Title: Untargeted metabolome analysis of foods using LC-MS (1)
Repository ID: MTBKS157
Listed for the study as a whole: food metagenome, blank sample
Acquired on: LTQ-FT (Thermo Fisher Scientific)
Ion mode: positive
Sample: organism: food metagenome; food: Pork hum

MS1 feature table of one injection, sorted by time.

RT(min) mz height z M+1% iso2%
57.35 675.324 1.4e4 - - -
57.39 987.492 2.3e4 - - -
57.46 917.496 4.2e4 2 102 -
57.46 1127.638 1.8e4 - - -
57.46 1291.638 1.3e4 - - -
57.49 1105.499 2.4e5 1 63 25
57.49 616.308 8.9e4 2 76 -
57.49 1231.614 4.3e4 1 74 58
57.52 393.204 2.8e4 - - -
57.56 422.311 1.4e5 1 26 -
57.56 387.274 5.2e4 - - -
57.56 697.032 2.6e4 3 117 -
57.56 765.442 2.5e4 - - -
57.56 443.241 1.3e4 - - -
57.60 369.263 1.1e5 1 25 -
57.60 911.501 8.0e4 1 53 18
57.60 349.258 4.9e4 - - -
57.60 427.267 3.9e4 - - -
57.60 1045.547 3.0e4 - - -
57.60 847.068 1.4e4 - - -
57.63 929.510 2.2e5 1 54 14
57.63 800.855 3.8e4 - - -
57.63 633.399 3.2e4 1 42 -
57.63 351.252 1.8e4 - - -
57.63 808.878 1.7e4 - - -
57.63 615.388 1.7e4 - - -
57.63 436.326 1.4e4 - - -
57.66 800.356 5.6e4 2 72 -
57.66 269.174 2.2e4 - - -
57.66 602.310 1.4e4 - - -
57.69 1137.567 6.9e4 1 70 -
57.69 542.277 5.7e4 2 73 -
57.69 1269.623 2.3e4 - - -
57.75 1075.535 9.1e4 1 59 18
57.75 974.504 3.1e4 - - -
57.75 677.016 1.7e4 - - -
57.75 972.500 1.4e4 - - -
57.79 518.343 9.4e4 1 34 -
57.79 704.325 3.1e4 2 54 -
57.79 948.523 2.0e4 - - -
